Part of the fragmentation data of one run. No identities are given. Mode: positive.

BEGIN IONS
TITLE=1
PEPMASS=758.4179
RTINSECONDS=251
187.107 999
86.092 142
288.155 134
201.086 117
188.109 107
70.060 92
173.090 74
357.144 48
300.158 43
288.119 39
628.367 39
129.100 39
84.076 36
72.076 34
215.138 33
375.154 30
529.301 30
102.051 30
END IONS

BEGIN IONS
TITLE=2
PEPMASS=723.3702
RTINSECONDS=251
185.164 999
86.092 626
213.159 433
136.074 366
386.165 292
368.157 262
72.076 224
629.332 208
129.098 185
155.080 180
629.839 164
285.121 149
201.123 143
233.096 143
517.211 137
243.135 134
70.060 127
242.115 122
202.082 118
404.180 113
198.087 112
229.153 110
84.076 108
205.100 107
499.265 104
87.096 103
186.166 101
173.127 101
224.102 99
240.137 98
318.145 98
145.058 97
387.170 96
197.129 96
104.049 94
187.109 94
END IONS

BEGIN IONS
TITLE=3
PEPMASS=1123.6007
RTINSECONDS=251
514.289 999
610.321 422
497.235 295
515.293 263
907.487 132
304.151 118
282.183 113
611.333 106
217.117 86
329.150 82
582.319 81
298.180 69
795.461 69
1123.596 68
426.200 63
471.255 58
212.102 55
908.494 55
396.223 54
187.107 53
498.229 50
366.146 49
511.263 46
283.185 43
628.363 42
516.290 41
593.293 41
627.377 41
469.241 41
594.294 40
821.461 38
397.209 38
579.349 36
593.253 36
159.089 34
820.453 32
END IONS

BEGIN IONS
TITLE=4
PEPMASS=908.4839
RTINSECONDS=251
471.257 999
212.103 579
325.189 435
325.151 410
297.156 404
438.238 326
472.262 205
260.158 196
297.193 133
454.230 113
326.156 112
147.074 111
584.342 106
86.091 104
184.105 96
120.077 76
374.205 71
298.161 66
213.105 63
473.265 61
270.145 60
228.134 59
280.167 56
410.240 54
136.072 53
439.240 46
762.425 44
186.126 42
72.076 41
110.067 40
200.138 40
215.140 38
343.197 38
258.107 37
455.237 37
649.338 34
END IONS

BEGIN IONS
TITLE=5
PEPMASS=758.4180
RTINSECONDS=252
187.106 999
70.060 149
86.092 139
201.086 127
188.110 117
288.157 109
173.089 84
357.142 56
129.099 56
215.139 55
84.076 49
529.303 47
199.106 41
628.365 40
120.077 40
288.118 36
494.772 34
171.112 33
136.073 32
339.133 32
72.075 30
END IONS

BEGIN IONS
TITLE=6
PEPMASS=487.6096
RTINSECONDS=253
86.092 999
243.134 562
215.139 533
129.100 276
136.074 202
132.099 184
197.127 144
242.152 119
216.142 115
84.076 106
120.074 99
245.188 98
182.080 93
141.099 89
102.050 87
101.066 79
199.178 77
165.053 77
110.068 73
143.116 71
244.135 63
84.039 55
70.058 54
87.095 49
171.115 47
226.118 39
173.127 39
201.121 36
225.122 35
227.139 35
368.232 34
123.042 33
260.161 33
193.094 32
129.064 32
264.165 32
END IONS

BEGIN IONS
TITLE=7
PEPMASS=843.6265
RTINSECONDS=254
346.124 999
245.076 758
328.116 641
267.133 623
491.178 566
136.073 556
120.078 503
843.627 484
159.088 398
217.082 344
816.383 340
86.092 299
166.084 272
509.190 265
237.122 259
265.118 233
226.156 228
70.059 227
687.349 221
249.126 189
616.318 179
355.194 152
608.261 144
817.393 140
102.050 137
129.099 133
481.193 133
459.250 132
510.197 125
213.087 122
246.079 121
181.059 114
185.092 112
201.122 112
329.118 110
112.084 106
END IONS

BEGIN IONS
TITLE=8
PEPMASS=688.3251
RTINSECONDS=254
186.123 999
383.194 903
86.092 703
201.123 572
214.118 532
136.074 414
343.162 401
120.077 400
129.100 314
229.119 292
155.080 271
250.120 248
187.108 233
384.194 233
496.282 206
268.165 199
141.101 190
215.139 183
240.168 174
159.091 165
159.108 162
330.167 162
199.107 154
615.345 153
286.144 150
376.126 142
233.145 138
72.076 135
468.280 135
358.108 134
344.163 132
102.050 128
277.156 128
537.779 123
484.243 121
256.127 120
END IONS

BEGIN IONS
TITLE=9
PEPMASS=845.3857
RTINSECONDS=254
346.125 999
328.115 789
267.134 754
245.076 738
217.081 567
491.179 548
166.084 442
136.073 368
509.189 349
816.392 338
226.155 301
120.077 300
687.345 236
237.122 222
86.091 212
347.128 203
265.119 197
817.396 194
843.623 180
129.099 153
355.195 152
70.060 150
329.116 150
159.089 143
616.309 139
459.249 135
843.879 132
227.104 121
249.123 118
102.050 116
268.163 116
502.262 113
608.256 109
463.185 107
843.127 102
318.128 102
END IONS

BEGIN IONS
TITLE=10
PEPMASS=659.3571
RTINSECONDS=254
301.116 999
101.067 565
129.098 403
414.198 395
120.079 311
86.092 278
173.054 267
229.153 264
110.067 228
70.060 227
302.115 222
201.122 212
215.142 196
84.040 192
136.072 166
273.119 162
190.080 161
199.179 158
244.095 158
242.154 149
386.207 141
229.119 130
197.126 127
157.060 121
263.139 120
369.172 119
228.134 112
159.090 112
227.104 110
84.076 108
187.142 105
102.050 99
228.096 96
175.068 95
173.128 93
559.318 90
END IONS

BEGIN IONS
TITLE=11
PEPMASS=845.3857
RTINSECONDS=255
245.076 999
328.115 949
346.125 875
267.135 787
217.081 550
491.179 497
226.154 457
120.077 422
166.085 363
687.345 314
136.073 311
816.388 287
509.190 271
86.092 231
237.123 222
459.246 210
159.090 204
817.392 204
265.117 202
227.101 193
843.882 183
347.127 180
102.051 160
355.199 153
616.311 149
463.186 148
502.271 148
492.181 137
843.375 133
268.166 132
608.261 131
340.193 130
129.100 128
84.076 127
843.622 127
329.120 125
END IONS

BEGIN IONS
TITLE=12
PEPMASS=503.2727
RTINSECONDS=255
120.078 999
72.076 837
86.092 678
201.123 575
230.077 449
169.096 410
129.101 381
136.073 315
451.234 310
110.068 285
271.176 253
132.098 209
143.115 181
288.204 172
173.127 170
185.052 166
202.081 153
229.115 153
87.050 148
121.082 146
397.210 138
269.127 134
70.062 131
258.144 131
112.085 130
202.123 129
277.119 127
329.150 127
251.111 124
159.093 120
84.039 116
229.154 115
326.133 112
214.120 110
298.144 110
228.132 109
END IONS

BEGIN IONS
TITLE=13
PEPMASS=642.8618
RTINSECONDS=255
86.092 999
201.123 950
129.099 566
229.117 545
120.078 320
132.100 275
242.185 231
110.067 207
229.155 206
215.137 200
84.076 192
70.061 166
101.066 152
187.147 149
245.185 144
143.116 143
269.123 130
87.095 129
342.203 128
207.114 124
187.104 123
531.248 116
202.079 112
496.218 111
230.076 107
285.121 107
102.050 106
202.123 106
167.081 105
352.160 104
113.067 95
159.091 95
243.135 94
535.229 92
223.151 90
235.111 86
END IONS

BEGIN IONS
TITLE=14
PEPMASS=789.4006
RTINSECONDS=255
228.134 999
343.161 895
200.138 712
201.124 396
229.121 244
326.137 243
86.092 241
344.153 205
211.106 203
456.245 185
571.273 184
219.133 147
183.111 142
284.123 133
398.172 107
316.152 102
203.066 100
342.203 100
467.214 100
789.394 93
786.437 92
129.100 91
309.108 89
136.073 87
231.168 85
457.234 84
658.306 79
173.127 79
628.325 78
431.176 78
785.429 76
325.151 75
132.097 73
334.162 72
562.274 72
120.077 69
END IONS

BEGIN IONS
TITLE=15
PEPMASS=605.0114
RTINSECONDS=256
129.099 999
86.091 584
159.088 555
386.179 376
84.077 363
226.116 323
186.123 283
515.222 271
173.127 257
120.078 240
215.139 190
102.052 189
187.141 186
335.140 181
398.276 178
548.280 163
84.041 136
556.793 129
201.122 124
70.060 123
167.117 121
487.229 119
199.180 117
203.137 113
231.100 111
229.116 107
130.104 102
130.063 100
72.075 100
369.155 99
136.073 98
143.115 96
548.781 96
243.139 95
547.785 95
197.124 93
END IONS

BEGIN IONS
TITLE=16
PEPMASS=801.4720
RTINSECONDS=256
500.309 999
270.147 756
369.215 693
215.137 535
339.167 529
357.176 439
456.249 380
199.107 375
187.143 365
571.310 353
171.111 322
268.129 321
341.220 315
252.137 296
670.378 290
553.297 288
652.366 268
86.092 254
302.171 253
286.141 231
587.340 227
120.078 216
185.089 209
70.060 194
801.476 188
271.147 186
501.320 157
572.312 157
181.094 145
501.298 141
304.114 137
588.345 135
72.075 134
428.252 134
272.160 133
129.100 125
END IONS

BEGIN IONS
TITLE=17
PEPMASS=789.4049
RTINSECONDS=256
228.133 999
342.202 994
200.139 740
343.162 679
86.092 624
398.168 619
213.160 519
287.137 497
201.123 461
203.103 425
173.127 392
213.087 385
229.119 371
70.059 291
183.112 280
628.338 274
380.149 270
270.110 266
231.169 256
72.076 251
185.166 240
370.172 232
240.135 225
243.135 216
344.148 212
211.107 207
350.171 200
120.078 192
441.272 184
343.205 175
316.150 172
101.066 165
326.138 160
571.269 157
219.133 154
301.114 150
END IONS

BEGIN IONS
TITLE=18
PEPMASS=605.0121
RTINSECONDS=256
86.092 999
159.090 805
129.099 783
84.076 515
386.178 488
186.123 476
120.077 463
515.222 429
136.073 381
226.117 331
102.051 327
187.143 307
215.139 262
70.059 261
201.124 243
335.143 215
144.079 169
243.146 164
84.040 152
203.141 147
185.163 146
173.125 134
231.098 134
130.101 133
227.177 125
197.162 122
169.092 121
548.274 121
72.074 120
130.057 120
229.152 114
299.211 112
210.162 111
185.123 109
197.127 109
369.152 108
END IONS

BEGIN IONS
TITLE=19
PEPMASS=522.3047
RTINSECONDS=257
86.092 999
120.077 973
129.100 447
169.132 415
428.261 369
101.067 306
84.040 289
143.116 232
197.128 209
242.148 203
245.129 197
70.060 191
110.067 184
331.208 173
136.073 171
510.301 165
231.113 153
219.081 147
84.076 146
429.263 142
197.102 137
217.134 133
183.146 119
199.180 115
430.280 114
173.129 113
299.171 113
72.074 112
129.064 110
248.140 108
254.151 106
276.133 106
203.123 100
201.121 97
104.050 93
413.251 88
END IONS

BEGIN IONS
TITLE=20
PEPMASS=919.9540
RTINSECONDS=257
398.169 999
287.134 785
628.330 626
917.486 487
213.085 359
497.236 304
86.092 295
231.172 286
370.169 261
444.210 249
186.085 244
789.988 236
129.100 235
343.164 221
72.075 213
269.125 212
331.124 208
621.320 207
487.251 206
159.092 200
677.983 200
243.133 199
270.110 199
70.060 191
591.265 178
244.093 159
380.157 152
399.176 151
629.338 147
288.140 146
611.318 145
469.240 140
585.296 140
400.218 138
750.379 132
226.120 130
END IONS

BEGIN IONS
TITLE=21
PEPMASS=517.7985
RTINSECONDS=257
120.078 999
173.127 897
201.086 495
201.123 390
129.099 370
86.092 286
84.075 262
102.051 248
84.039 245
90.051 166
228.170 140
242.149 133
499.325 123
177.101 118
121.081 115
370.244 101
72.076 100
481.316 91
398.240 87
231.150 86
361.226 79
143.115 78
205.096 77
277.120 74
228.135 72
300.193 72
155.077 71
174.129 68
70.060 67
141.101 67
110.068 62
185.126 59
182.126 58
202.125 58
249.124 56
299.209 52
END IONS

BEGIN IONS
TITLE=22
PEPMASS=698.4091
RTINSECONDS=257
357.177 999
243.134 707
229.155 645
86.092 541
215.138 266
120.078 248
200.140 230
129.099 211
442.267 180
70.059 164
470.260 133
201.121 120
173.124 117
358.176 115
197.125 96
132.098 95
87.052 91
244.093 87
84.077 84
159.087 80
230.160 78
425.241 77
385.169 73
141.101 72
359.187 72
155.082 71
102.053 69
229.124 69
244.144 67
166.084 65
187.143 64
177.100 62
228.135 61
186.123 59
110.069 57
188.069 57
END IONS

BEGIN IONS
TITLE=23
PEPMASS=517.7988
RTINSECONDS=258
120.077 999
173.127 721
201.085 447
129.099 417
201.122 376
86.092 358
84.039 353
102.051 326
84.076 265
90.051 169
185.128 154
177.100 126
228.170 119
499.325 112
72.076 101
155.080 100
242.149 98
157.131 92
370.247 90
121.082 79
228.133 66
481.316 66
103.051 65
300.188 63
231.150 62
299.208 61
174.128 59
277.119 58
202.126 57
141.101 51
361.224 51
166.084 49
110.066 48
186.126 46
229.173 43
128.103 42
END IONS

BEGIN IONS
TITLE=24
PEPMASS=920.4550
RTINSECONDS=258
159.090 999
287.139 663
918.435 622
398.167 608
916.509 535
86.091 513
585.304 508
917.495 473
789.989 420
216.098 414
628.331 397
487.255 396
677.977 372
400.217 337
270.110 326
386.203 315
544.225 301
481.284 298
572.217 274
343.159 270
104.048 267
499.288 267
418.231 260
785.410 258
386.141 251
544.268 251
586.307 244
786.428 240
201.122 230
129.100 228
488.253 223
171.112 222
412.221 222
417.158 221
368.188 219
311.174 218
END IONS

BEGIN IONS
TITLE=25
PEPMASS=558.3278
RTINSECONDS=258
229.154 999
120.077 685
86.092 664
215.138 593
283.140 396
129.098 362
227.175 322
199.179 306
70.060 210
230.157 167
102.049 165
136.071 161
201.123 161
197.126 144
185.090 139
217.134 129
173.125 128
330.202 125
279.173 115
101.067 113
159.090 111
332.165 110
84.077 110
243.137 109
171.112 98
200.140 97
544.278 96
415.257 93
132.100 93
349.191 93
199.105 82
402.212 82
430.208 81
157.131 77
245.128 77
280.167 77
END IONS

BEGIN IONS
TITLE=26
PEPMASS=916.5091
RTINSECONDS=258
159.090 999
916.505 556
258.109 489
234.143 477
499.290 431
544.225 414
287.139 405
216.099 403
326.173 382
572.217 372
386.207 337
398.169 295
542.316 294
227.100 268
600.337 261
785.423 259
386.138 255
347.225 243
696.363 242
425.234 231
341.184 225
481.283 222
582.321 221
573.218 220
371.193 216
86.092 204
628.326 195
543.320 191
329.180 182
343.164 180
412.219 179
358.203 176
201.125 172
400.224 172
677.983 171
795.424 171
END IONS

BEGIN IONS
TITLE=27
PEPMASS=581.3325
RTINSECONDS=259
129.100 999
86.092 661
186.123 491
212.103 432
84.076 386
226.119 367
386.180 312
325.187 260
233.149 233
515.222 220
200.102 202
132.099 199
398.277 194
72.076 162
187.143 142
214.118 140
299.206 128
89.066 128
84.040 127
120.078 125
101.068 125
102.051 124
280.166 122
155.079 121
548.279 119
487.227 119
369.154 119
70.060 116
209.091 114
130.103 110
297.159 109
314.193 107
201.123 105
118.082 103
299.171 101
215.138 100
END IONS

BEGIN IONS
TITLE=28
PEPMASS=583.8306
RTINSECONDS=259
129.100 999
86.092 601
226.119 445
186.122 416
84.076 410
386.180 372
212.103 372
515.219 267
200.101 246
233.150 228
325.187 218
214.119 160
297.159 158
101.066 147
84.040 142
102.050 137
209.092 132
299.210 131
70.060 126
189.121 125
314.191 120
398.275 117
243.145 115
215.139 115
132.099 113
299.169 112
183.074 107
526.297 107
548.283 107
201.122 104
413.214 101
487.229 101
155.081 96
187.140 96
453.245 96
314.145 95
END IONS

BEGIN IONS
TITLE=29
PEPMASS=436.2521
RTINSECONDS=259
129.100 999
386.180 772
86.092 502
314.194 493
84.076 408
186.122 403
271.152 380
226.122 322
209.093 314
102.050 310
84.040 283
243.149 197
369.154 172
112.084 158
254.120 133
184.109 129
398.276 120
285.191 119
387.178 111
70.060 108
356.226 108
233.149 107
299.208 106
297.167 106
120.077 102
215.137 89
267.181 88
187.140 82
167.081 81
132.099 79
140.079 79
380.267 76
197.164 75
187.125 72
130.099 70
88.034 69
END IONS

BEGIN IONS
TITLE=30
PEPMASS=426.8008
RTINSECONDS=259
86.092 999
199.180 815
226.155 682
129.099 552
283.179 464
132.099 429
197.127 369
127.084 256
155.077 238
382.246 223
203.138 217
84.076 213
157.130 188
227.165 175
70.060 170
185.127 129
110.068 118
120.078 101
265.166 97
325.221 83
256.160 81
87.096 73
136.074 69
359.261 64
396.266 59
200.184 58
284.180 58
297.235 56
198.130 53
231.171 52
266.154 52
354.260 52
72.075 48
228.172 47
383.236 47
143.112 46
END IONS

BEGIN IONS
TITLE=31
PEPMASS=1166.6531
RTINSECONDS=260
641.364 999
1166.654 699
642.366 418
526.302 308
850.483 274
325.190 220
524.286 211
413.216 165
754.443 157
978.531 143
453.250 140
737.395 119
755.444 106
398.242 105
643.376 105
667.343 87
438.231 86
498.301 84
861.465 83
454.250 82
851.467 80
979.548 75
242.145 72
833.439 70
1049.582 68
200.100 66
651.389 65
527.300 63
967.551 63
212.101 62
385.224 57
1050.593 57
509.282 56
455.266 55
525.283 55
623.396 55
END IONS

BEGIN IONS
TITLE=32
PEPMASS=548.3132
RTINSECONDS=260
110.068 999
86.092 881
229.153 665
189.121 574
159.089 559
132.100 553
253.094 511
212.102 476
191.116 381
129.099 375
101.067 373
120.077 360
130.062 347
70.059 345
297.157 342
367.136 338
143.115 332
216.102 324
455.259 324
288.136 302
316.132 296
342.176 282
219.112 269
243.111 263
72.075 253
84.039 249
325.188 233
225.100 222
349.126 216
296.171 199
324.164 195
486.214 194
229.118 188
325.149 184
201.125 180
136.075 171
END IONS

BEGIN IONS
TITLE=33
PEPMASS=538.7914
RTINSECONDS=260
215.139 999
120.077 683
86.092 348
129.099 276
136.073 196
70.059 178
159.088 177
216.143 161
116.066 148
110.067 129
121.080 111
442.211 110
459.231 107
331.170 106
314.151 98
84.077 82
201.121 81
187.144 80
217.136 78
115.081 77
169.131 76
231.101 76
200.141 72
227.105 69
102.050 68
226.120 64
199.180 59
197.135 57
396.152 57
84.039 56
188.071 55
337.174 54
155.082 53
237.114 53
157.131 53
527.300 52
END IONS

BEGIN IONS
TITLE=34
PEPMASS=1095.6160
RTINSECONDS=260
641.364 999
1095.611 357
453.250 286
642.366 267
325.189 256
455.265 223
524.286 200
342.181 197
754.444 164
212.102 152
649.330 130
762.414 123
779.445 122
666.358 117
297.192 116
438.232 105
643.378 101
297.160 91
325.154 91
427.272 76
439.237 69
525.283 65
86.092 64
780.440 63
242.151 62
907.500 62
454.247 61
456.265 59
314.185 56
436.221 56
624.346 55
410.245 54
317.185 52
327.194 51
1078.611 48
755.442 48
END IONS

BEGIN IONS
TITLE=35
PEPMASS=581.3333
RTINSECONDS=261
129.099 999
86.091 719
186.122 513
84.077 417
386.177 376
226.120 370
548.282 193
369.154 181
325.189 180
243.141 180
102.051 179
212.103 176
120.078 175
70.060 174
233.150 170
132.099 165
515.218 151
200.101 149
184.106 149
547.786 138
556.789 135
84.040 125
187.140 117
215.137 112
413.213 110
398.280 108
209.090 104
157.105 101
286.175 100
167.078 100
299.209 93
498.198 92
101.069 87
110.065 87
297.161 85
141.102 85
END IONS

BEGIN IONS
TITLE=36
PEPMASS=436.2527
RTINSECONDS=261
129.099 999
386.178 745
86.091 600
226.122 447
84.077 389
271.153 382
314.198 340
186.122 301
209.096 291
215.139 205
233.150 191
102.049 187
112.086 170
243.150 168
130.101 155
387.182 147
84.039 139
120.079 135
369.156 129
157.105 126
184.110 122
70.060 118
297.171 118
110.070 109
380.273 107
267.181 104
356.226 99
151.084 94
88.035 87
183.118 84
224.172 83
187.142 82
184.084 80
210.097 79
227.131 77
272.162 77
END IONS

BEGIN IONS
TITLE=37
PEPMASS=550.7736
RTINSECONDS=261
86.092 999
110.067 858
132.100 528
253.094 520
120.077 435
367.136 395
129.100 395
189.123 389
84.040 367
143.115 326
212.103 324
349.127 299
229.154 296
72.074 258
243.111 256
70.059 220
130.064 192
455.261 182
201.121 178
230.157 171
514.213 171
102.052 170
324.169 164
191.118 152
314.181 151
297.161 144
159.090 142
155.078 140
169.059 130
486.201 128
225.098 127
543.228 127
136.075 126
254.151 125
207.110 123
240.128 119
END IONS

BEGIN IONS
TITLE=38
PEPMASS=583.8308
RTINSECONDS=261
129.099 999
86.093 764
226.117 389
386.179 342
120.077 327
186.122 315
70.059 313
102.051 307
84.076 300
212.104 271
515.222 218
299.209 217
229.154 210
233.148 202
286.176 199
214.119 195
201.126 193
132.100 180
548.273 180
187.102 179
136.074 159
199.179 151
325.187 148
197.165 143
398.281 135
242.111 134
226.156 124
243.141 123
487.231 118
197.129 117
110.067 114
205.094 113
183.147 110
254.127 101
297.160 97
187.140 96
END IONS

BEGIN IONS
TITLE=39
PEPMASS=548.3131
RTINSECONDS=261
229.155 999
191.117 410
219.113 312
120.078 305
230.157 157
70.060 142
110.067 139
86.092 133
159.090 97
132.098 73
129.100 73
130.061 65
316.132 65
72.075 60
189.121 59
253.096 59
201.123 57
143.114 49
216.100 48
121.081 47
102.051 43
367.134 43
101.067 41
170.058 40
243.109 40
288.135 37
212.102 36
342.176 36
192.121 35
297.154 34
220.120 32
END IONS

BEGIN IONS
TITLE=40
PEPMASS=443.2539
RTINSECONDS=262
86.092 999
129.099 544
173.126 428
386.180 282
201.121 280
84.077 264
136.073 248
314.193 222
385.223 213
197.102 209
226.121 207
327.213 200
102.050 180
112.080 178
271.154 165
120.077 163
70.060 153
369.155 138
310.190 120
209.094 118
243.147 118
84.043 108
140.077 102
115.083 99
183.109 93
184.107 92
387.182 89
132.099 78
297.162 75
72.074 74
215.141 68
313.234 68
254.121 67
224.174 67
214.128 65
222.111 64
END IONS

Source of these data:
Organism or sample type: Homo sapiens
Acquired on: maXis
Extract: ethyl acetate and methanol
Material: sputum
Clinical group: cystic fibrosis
Method: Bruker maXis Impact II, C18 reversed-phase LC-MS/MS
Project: Longitudinal CF Sputum Samples
